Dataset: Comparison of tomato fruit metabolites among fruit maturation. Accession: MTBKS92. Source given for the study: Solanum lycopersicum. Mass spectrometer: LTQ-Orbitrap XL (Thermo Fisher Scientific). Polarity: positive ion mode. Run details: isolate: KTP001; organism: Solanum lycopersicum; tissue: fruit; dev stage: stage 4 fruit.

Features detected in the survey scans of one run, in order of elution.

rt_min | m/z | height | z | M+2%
5.72 | 513.208 | 4.0e4 | - | -
5.74 | 188.067 | 5.8e5 | - | -
5.74 | 145.050 | 3.5e5 | 1 | -
5.74 | 205.104 | 2.7e5 | 1 | 99
5.74 | 188.077 | 2.4e5 | - | -
5.74 | 205.088 | 2.3e5 | - | -
5.74 | 188.063 | 2.1e5 | - | -
5.74 | 199.315 | 1.3e5 | - | -
5.74 | 205.111 | 1.2e5 | - | -
5.74 | 118.065 | 1.1e5 | - | -
5.74 | 188.091 | 9.5e4 | - | -
5.74 | 205.119 | 9.2e4 | - | -
5.74 | 205.074 | 9.2e4 | - | -
5.74 | 327.082 | 8.7e4 | - | -
5.74 | 188.050 | 8.2e4 | - | -
5.74 | 578.116 | 6.4e4 | - | -
5.74 | 577.929 | 6.4e4 | - | -
5.74 | 577.885 | 6.0e4 | - | -
5.74 | 190.082 | 5.7e4 | - | -
5.74 | 124.039 | 5.0e4 | - | -
5.74 | 472.246 | 4.4e4 | - | -
5.74 | 198.516 | 4.3e4 | - | -
5.74 | 190.023 | 4.2e4 | - | -
5.74 | 199.322 | 4.2e4 | - | -
5.76 | 205.106 | 2.1e5 | 1 | 80
5.76 | 205.114 | 9.3e4 | - | -
5.76 | 130.065 | 8.1e4 | - | -
5.76 | 578.102 | 6.5e4 | - | -
5.76 | 411.194 | 6.4e4 | - | -
5.76 | 289.050 | 6.1e4 | - | -
5.76 | 578.175 | 4.8e4 | - | -
5.78 | 199.312 | 1.0e5 | - | -
5.78 | 327.098 | 8.7e4 | - | -
5.78 | 188.056 | 6.7e4 | - | -
5.78 | 188.048 | 5.7e4 | - | -
5.78 | 577.959 | 5.6e4 | - | -
5.78 | 595.374 | 5.0e4 | - | -
5.78 | 188.047 | 4.8e4 | - | -
5.80 | 188.066 | 2.2e5 | - | -
5.80 | 188.093 | 6.9e4 | - | -
5.80 | 577.861 | 6.1e4 | - | -
5.80 | 577.723 | 4.4e4 | - | -
5.82 | 145.050 | 3.4e5 | 1 | -
5.82 | 577.909 | 7.0e4 | - | -
5.84 | 205.089 | 1.3e5 | - | -
5.84 | 561.211 | 7.0e4 | - | -
5.84 | 577.804 | 5.4e4 | - | -
5.84 | 198.518 | 4.5e4 | - | -
5.86 | 578.165 | 7.2e4 | - | -
5.86 | 327.075 | 6.6e4 | - | -
5.86 | 578.131 | 5.1e4 | - | -
5.88 | 327.088 | 1.0e5 | - | -
5.88 | 146.054 | 7.1e4 | - | -
5.88 | 578.057 | 4.9e4 | - | -
5.92 | 327.094 | 7.9e4 | - | -
5.92 | 578.206 | 4.0e4 | - | -
5.94 | 208.153 | 1.8e5 | - | -
5.94 | 235.185 | 5.0e4 | - | -
5.96 | 190.123 | 1.3e5 | 1 | -
5.96 | 578.223 | 4.8e4 | - | -
6.00 | 305.159 | 6.3e4 | - | -
6.04 | 102.055 | 4.4e5 | - | -
6.04 | 261.144 | 1.3e5 | - | -
6.04 | 228.087 | 8.0e4 | - | -
6.04 | 185.154 | 6.8e4 | - | -
6.04 | 221.175 | 6.0e4 | - | -
6.07 | 230.033 | 6.3e4 | - | -
6.09 | 312.165 | 7.8e4 | - | -
6.11 | 384.059 | 7.6e4 | - | -
6.11 | 199.317 | 6.6e4 | - | -
6.11 | 452.170 | 5.6e4 | - | -
6.18 | 234.112 | 5.3e4 | - | -
6.21 | 446.250 | 3.1e5 | 1 | -
6.21 | 578.119 | 4.5e4 | - | -
6.21 | 109.065 | 4.5e4 | - | -
6.23 | 199.320 | 6.7e4 | - | -
6.23 | 326.145 | 4.4e4 | - | -
6.26 | 394.164 | 5.7e5 | 1 | 5
6.26 | 267.170 | 3.3e5 | 1 | -
6.26 | 235.184 | 4.0e4 | - | -
6.28 | 240.171 | 2.6e5 | 1 | -
6.28 | 578.067 | 4.0e4 | - | -
6.31 | 363.092 | 2.8e5 | 1 | -
6.31 | 115.039 | 8.1e4 | - | -
6.31 | 199.321 | 6.6e4 | - | -
6.33 | 165.167 | 4.6e4 | - | -
6.39 | 156.654 | 9.9e4 | - | -
6.39 | 148.141 | 6.1e4 | - | -
6.39 | 631.198 | 4.3e4 | - | -
6.41 | 128.071 | 4.5e5 | - | -
6.41 | 145.050 | 3.9e5 | - | -
6.41 | 327.093 | 5.8e4 | - | -
6.44 | 199.317 | 5.9e4 | - | -
6.47 | 144.081 | 4.4e5 | - | -
6.49 | 161.107 | 3.4e5 | - | -
6.51 | 185.154 | 5.2e4 | - | -
6.54 | 325.092 | 8.6e4 | 1 | -
6.54 | 446.133 | 5.6e4 | - | -
6.54 | 327.108 | 5.0e4 | - | -
6.54 | 221.175 | 4.8e4 | - | -
6.56 | 577.857 | 4.1e4 | - | -
6.58 | 525.145 | 8.1e4 | 1 | -
6.58 | 163.039 | 7.0e4 | - | -
6.60 | 327.113 | 4.8e4 | - | -
6.62 | 355.102 | 6.0e4 | - | -
6.65 | 327.103 | 5.7e4 | - | -
6.69 | 199.320 | 7.3e4 | - | -
6.69 | 577.900 | 4.0e4 | - | -
6.73 | 190.047 | 4.3e4 | - | -
6.75 | 578.035 | 4.7e4 | - | -
6.77 | 458.159 | 3.5e5 | 1 | 5
6.77 | 162.111 | 2.5e5 | - | -
6.77 | 143.034 | 5.6e4 | - | -
6.77 | 578.112 | 5.6e4 | - | -
6.79 | 578.092 | 4.2e4 | - | -
6.82 | 127.039 | 3.1e5 | - | -
6.82 | 225.112 | 6.1e4 | - | -
6.84 | 243.123 | 4.9e4 | - | -
6.86 | 422.202 | 1.3e5 | 1 | -
6.86 | 207.102 | 7.4e4 | - | -
6.86 | 327.083 | 5.4e4 | - | -
6.88 | 578.224 | 4.7e4 | - | -
6.90 | 120.081 | 2.6e5 | - | -
6.90 | 318.155 | 9.8e4 | 1 | -
6.90 | 136.062 | 7.6e4 | - | -
6.90 | 199.323 | 6.3e4 | - | -
6.95 | 340.160 | 6.0e4 | - | -
6.98 | 217.155 | 1.9e5 | - | -
6.98 | 578.168 | 4.0e4 | - | -
7.01 | 578.021 | 4.8e4 | - | -
7.03 | 102.055 | 3.9e5 | - | -
7.12 | 325.092 | 2.1e5 | 1 | -
7.12 | 180.102 | 6.3e4 | - | -
7.14 | 325.113 | 5.8e4 | - | -
7.14 | 578.201 | 4.8e4 | - | -
7.19 | 444.208 | 2.3e5 | 1 | -
7.22 | 128.071 | 4.6e5 | - | -
7.22 | 171.149 | 3.9e5 | - | -
7.22 | 145.050 | 3.6e5 | - | -
7.22 | 127.039 | 3.5e5 | - | -
7.22 | 110.060 | 8.2e4 | - | -
7.22 | 327.090 | 5.9e4 | - | -
7.22 | 578.461 | 4.7e4 | - | -
7.22 | 246.170 | 4.1e4 | - | -
7.25 | 139.039 | 9.5e4 | - | -
7.25 | 201.112 | 4.8e4 | - | -
7.27 | 466.192 | 5.2e4 | 1 | -
7.27 | 318.118 | 4.4e4 | - | -
7.27 | 292.212 | 4.0e4 | - | -
7.30 | 139.112 | 4.4e4 | - | -
7.32 | 309.144 | 5.3e5 | 1 | -
7.32 | 199.320 | 6.9e4 | - | -
7.35 | 488.170 | 8.7e4 | 1 | -
7.35 | 578.227 | 4.0e4 | - | -
7.38 | 177.034 | 4.1e4 | - | -
7.43 | 332.170 | 2.0e5 | 1 | -
7.43 | 346.132 | 6.5e4 | - | -
7.43 | 343.102 | 6.5e4 | - | -
7.43 | 315.144 | 5.4e4 | - | -
7.46 | 219.102 | 5.0e4 | - | -
7.49 | 578.054 | 4.8e4 | - | -
7.55 | 401.114 | 5.1e5 | 1 | -
7.55 | 217.155 | 1.5e5 | 1 | -
7.55 | 181.050 | 1.2e5 | - | -
7.55 | 331.139 | 8.6e4 | - | -
7.57 | 348.165 | 3.0e5 | 1 | -
7.57 | 169.086 | 2.4e5 | 1 | -
7.57 | 235.184 | 5.0e4 | - | -
7.60 | 631.198 | 1.7e5 | 1 | -
7.62 | 469.145 | 9.4e4 | 1 | -
7.62 | 327.089 | 5.3e4 | - | -
7.62 | 578.038 | 4.4e4 | - | -
7.62 | 577.991 | 4.2e4 | - | -
7.65 | 396.186 | 4.2e4 | - | -
7.67 | 166.086 | 6.0e5 | - | -
7.70 | 194.081 | 2.1e5 | - | -
7.70 | 261.087 | 8.2e4 | - | -
7.70 | 234.134 | 5.6e4 | - | -
7.70 | 577.761 | 4.4e4 | - | -
7.75 | 327.095 | 5.9e4 | - | -
7.75 | 149.023 | 4.4e4 | - | -
7.75 | 577.925 | 4.3e4 | - | -
7.77 | 192.077 | 9.6e4 | - | -
7.77 | 346.156 | 8.8e4 | - | -
7.77 | 351.105 | 7.0e4 | - | -
7.77 | 184.039 | 4.9e4 | - | -
7.77 | 346.142 | 4.8e4 | - | -
7.77 | 577.954 | 4.7e4 | - | -
7.80 | 181.090 | 4.3e4 | - | -
7.82 | 145.050 | 4.2e5 | - | -
7.82 | 275.091 | 1.4e5 | 1 | -
7.82 | 167.070 | 1.1e5 | - | -
7.82 | 293.102 | 7.1e4 | - | -
7.82 | 184.097 | 6.4e4 | - | -
7.82 | 383.042 | 5.9e4 | - | -
7.82 | 107.049 | 5.0e4 | - | -
7.82 | 262.165 | 4.3e4 | - | -
7.82 | 245.081 | 4.0e4 | - | -
7.84 | 233.081 | 1.7e5 | 1 | -
7.84 | 329.123 | 1.4e5 | 1 | -
7.84 | 215.070 | 7.7e4 | - | -
7.84 | 149.060 | 7.1e4 | - | -
7.84 | 374.181 | 5.9e4 | - | -
7.84 | 257.081 | 4.9e4 | - | -
7.84 | 578.103 | 4.0e4 | - | -
7.87 | 165.055 | 3.9e5 | - | -
7.89 | 147.044 | 1.7e5 | - | -
7.89 | 199.326 | 5.2e4 | - | -
7.91 | 145.050 | 4.4e5 | - | -
7.91 | 265.128 | 3.6e5 | 1 | -
7.91 | 163.060 | 3.4e5 | 1 | -
7.91 | 327.107 | 1.4e5 | 1 | -
7.91 | 332.134 | 7.8e4 | - | -
7.91 | 247.118 | 6.5e4 | - | -
7.91 | 287.110 | 5.2e4 | - | -
7.91 | 153.055 | 5.1e4 | - | -
7.94 | 372.213 | 3.3e5 | 1 | -
7.94 | 121.122 | 1.5e5 | - | -
7.94 | 292.212 | 8.5e4 | - | -
7.94 | 327.091 | 7.8e4 | - | -
7.94 | 578.353 | 5.3e4 | - | -
7.96 | 217.097 | 1.2e5 | 1 | -
7.96 | 235.144 | 1.1e5 | - | -
7.96 | 276.207 | 6.6e4 | - | -
7.96 | 331.139 | 5.9e4 | - | -
7.96 | 344.134 | 5.4e4 | - | -
7.96 | 578.283 | 4.6e4 | - | -
7.98 | 249.076 | 5.5e4 | - | -
7.98 | 166.058 | 4.4e4 | - | -
8.01 | 238.071 | 1.9e5 | 1 | -
8.06 | 295.139 | 2.5e5 | 1 | -
8.06 | 312.165 | 2.1e5 | 1 | -
8.06 | 517.155 | 6.5e4 | - | -
8.06 | 199.323 | 5.9e4 | - | -
8.09 | 192.066 | 6.2e4 | - | -
8.11 | 181.050 | 2.2e5 | - | -
8.11 | 191.091 | 5.8e4 | - | -
8.11 | 578.342 | 4.0e4 | - | -
8.14 | 370.171 | 1.2e5 | - | -
8.17 | 145.050 | 3.8e5 | - | -
8.17 | 524.197 | 1.8e5 | 1 | -
8.17 | 427.055 | 4.9e4 | - | -
8.19 | 102.055 | 3.7e5 | - | -
8.19 | 285.097 | 4.1e4 | - | -
8.22 | 266.162 | 2.1e5 | 2 | -
8.22 | 531.318 | 5.0e4 | - | -
8.25 | 163.039 | 2.1e5 | - | -
8.25 | 407.159 | 1.4e5 | 1 | -
8.25 | 190.089 | 5.7e4 | - | -
8.27 | 344.106 | 4.6e4 | - | -
8.30 | 464.176 | 3.4e5 | 1 | -
8.35 | 325.092 | 4.5e5 | 1 | -
8.35 | 343.102 | 2.5e5 | - | -
8.35 | 578.331 | 4.7e4 | - | -
8.35 | 578.264 | 4.4e4 | - | -
8.38 | 249.076 | 7.0e4 | - | -
8.38 | 327.077 | 4.5e4 | - | -
8.40 | 325.113 | 1.8e5 | 1 | -
8.40 | 345.118 | 1.7e5 | 1 | -
8.40 | 183.065 | 1.7e5 | 1 | -
8.40 | 810.415 | 8.8e4 | - | -
8.40 | 199.322 | 7.3e4 | - | -
8.40 | 200.092 | 6.4e4 | - | -
8.40 | 245.175 | 5.6e4 | - | -
8.40 | 309.097 | 4.8e4 | - | -
8.40 | 399.037 | 4.5e4 | - | -
8.40 | 466.155 | 4.4e4 | - | -
8.40 | 794.308 | 4.1e4 | - | -
8.40 | 578.274 | 4.0e4 | - | -
8.40 | 406.170 | 4.0e4 | - | -
8.42 | 117.091 | 8.2e4 | - | -
8.42 | 227.164 | 7.1e4 | - | -
8.42 | 578.131 | 4.2e4 | - | -
8.45 | 342.176 | 2.5e5 | 1 | -
8.45 | 163.097 | 2.1e5 | 1 | -
8.45 | 325.149 | 2.0e5 | 1 | -
8.45 | 271.118 | 1.9e5 | 1 | -
8.45 | 225.112 | 8.2e4 | - | -
8.45 | 433.170 | 7.7e4 | - | -
8.45 | 387.165 | 5.2e4 | - | -
8.45 | 199.096 | 5.1e4 | - | -
8.45 | 204.123 | 4.2e4 | - | -
8.47 | 253.107 | 8.1e4 | - | -
8.52 | 338.181 | 2.8e5 | 1 | -
8.52 | 281.159 | 2.1e5 | 1 | -
8.52 | 141.091 | 2.0e5 | 1 | -
8.52 | 159.102 | 1.4e5 | - | -
8.52 | 321.154 | 1.3e5 | 1 | -
8.52 | 188.071 | 7.2e4 | - | -
8.52 | 207.102 | 7.0e4 | - | -
8.52 | 298.186 | 6.0e4 | - | -
8.52 | 327.090 | 5.0e4 | - | -
8.52 | 405.175 | 4.9e4 | - | -
8.52 | 145.076 | 4.7e4 | - | -
8.55 | 261.087 | 1.6e5 | 1 | -
8.55 | 217.097 | 8.7e4 | - | -
8.58 | 578.071 | 4.6e4 | - | -
8.64 | 612.250 | 2.2e5 | 1 | -
8.64 | 452.207 | 5.3e4 | - | -
8.64 | 245.138 | 4.3e4 | - | -
8.64 | 578.208 | 4.1e4 | - | -
8.66 | 210.160 | 2.4e5 | 1 | -
8.66 | 353.144 | 5.6e4 | - | -
8.66 | 595.223 | 4.6e4 | 1 | -
8.69 | 335.134 | 5.2e5 | 1 | -
8.69 | 370.171 | 1.3e5 | 1 | -
8.69 | 199.321 | 5.5e4 | - | -
8.69 | 490.265 | 5.1e4 | - | -
8.69 | 460.265 | 4.3e4 | - | -
8.69 | 578.082 | 4.1e4 | - | -
8.72 | 327.107 | 6.6e4 | - | -
8.72 | 499.202 | 6.5e4 | - | -
8.72 | 578.059 | 5.0e4 | - | -
8.72 | 177.112 | 4.5e4 | - | -
8.75 | 427.196 | 6.0e5 | 1 | -
8.75 | 462.233 | 6.0e5 | 1 | -
8.75 | 445.207 | 5.9e5 | 1 | -
8.75 | 247.133 | 9.5e4 | - | -
8.75 | 274.201 | 5.6e4 | - | -
8.75 | 327.096 | 5.5e4 | - | -
8.78 | 175.097 | 4.7e4 | - | -
8.80 | 165.055 | 2.1e5 | 1 | -
8.80 | 309.097 | 5.7e4 | 1 | -
8.80 | 578.139 | 4.4e4 | - | -
8.86 | 147.044 | 1.2e5 | - | -
8.86 | 187.133 | 4.4e4 | - | -
8.88 | 231.113 | 1.8e5 | 1 | -
8.88 | 298.212 | 9.6e4 | - | -
8.88 | 306.118 | 6.8e4 | - | -
8.91 | 163.075 | 8.9e4 | - | -
8.91 | 227.164 | 4.4e4 | - | -
8.93 | 327.102 | 7.6e4 | - | -
8.99 | 578.072 | 4.8e4 | - | -
9.04 | 480.171 | 1.2e5 | 1 | -
9.04 | 262.201 | 8.7e4 | 1 | -
9.04 | 223.133 | 7.9e4 | - | -
9.06 | 352.160 | 1.6e5 | 1 | -
9.06 | 134.063 | 1.2e5 | - | -
9.06 | 403.196 | 9.4e4 | 1 | -
9.06 | 234.170 | 4.9e4 | - | -
9.06 | 193.122 | 4.2e4 | - | -
9.09 | 173.081 | 9.2e4 | - | -
9.09 | 199.133 | 8.0e4 | - | -
9.09 | 155.070 | 5.7e4 | - | -
9.11 | 362.145 | 1.1e5 | 1 | -
9.11 | 183.065 | 8.0e4 | - | -
9.11 | 167.070 | 7.0e4 | - | -
9.11 | 137.060 | 4.6e4 | - | -
9.17 | 163.060 | 2.1e5 | 1 | -
9.17 | 199.318 | 7.0e4 | - | -
9.17 | 455.152 | 4.7e4 | - | -
9.19 | 362.181 | 4.7e5 | 1 | -
9.19 | 183.102 | 3.3e5 | 1 | -
9.19 | 285.097 | 3.1e5 | 1 | -
9.19 | 271.118 | 2.2e5 | 1 | -
9.19 | 302.123 | 2.1e5 | 1 | -
9.19 | 253.107 | 1.2e5 | - | -
9.19 | 882.360 | 5.2e4 | 1 | -
9.22 | 145.050 | 3.5e5 | - | -
9.22 | 598.234 | 1.5e5 | 1 | -
9.22 | 345.154 | 8.8e4 | - | -
9.22 | 428.176 | 6.7e4 | - | -
9.22 | 433.170 | 4.1e4 | - | -
9.25 | 255.159 | 8.9e4 | 1 | -
9.25 | 237.148 | 6.2e4 | - | -
9.25 | 276.181 | 4.7e4 | - | -
9.25 | 291.180 | 4.7e4 | - | -
9.27 | 127.039 | 3.0e5 | - | -
9.27 | 327.096 | 6.1e4 | - | -
9.27 | 568.296 | 5.0e4 | - | -
9.27 | 235.184 | 4.8e4 | - | -
9.27 | 438.233 | 4.6e4 | - | -
9.30 | 307.176 | 7.9e4 | 1 | -
9.33 | 129.055 | 8.2e4 | - | -
9.36 | 325.092 | 4.0e5 | 1 | 16
9.36 | 377.108 | 2.1e5 | 1 | -
9.39 | 475.192 | 6.5e4 | - | -
9.39 | 316.212 | 4.1e4 | - | -
9.42 | 343.102 | 4.1e5 | 1 | -
9.42 | 163.039 | 3.5e5 | 1 | -
9.42 | 360.129 | 6.3e4 | - | -
9.45 | 181.050 | 4.2e5 | 1 | -
9.45 | 251.149 | 8.1e4 | - | -
9.45 | 531.171 | 6.3e4 | - | -
9.45 | 281.099 | 5.7e4 | - | -
9.47 | 430.228 | 2.5e5 | 1 | -
9.47 | 413.141 | 9.6e4 | 1 | -
9.53 | 517.155 | 1.1e5 | 1 | -
9.56 | 199.097 | 6.3e4 | - | -
9.56 | 578.141 | 4.5e4 | - | -
9.58 | 252.087 | 5.1e4 | - | -
9.61 | 109.101 | 5.1e4 | - | -
9.61 | 157.122 | 4.2e4 | - | -
9.64 | 128.071 | 3.0e5 | - | -
9.64 | 197.081 | 1.9e5 | - | -
9.64 | 127.112 | 9.4e4 | - | -
9.64 | 391.160 | 7.8e4 | - | -
9.64 | 434.111 | 7.0e4 | 1 | -
9.64 | 327.091 | 6.5e4 | - | -
9.64 | 323.160 | 5.0e4 | - | -
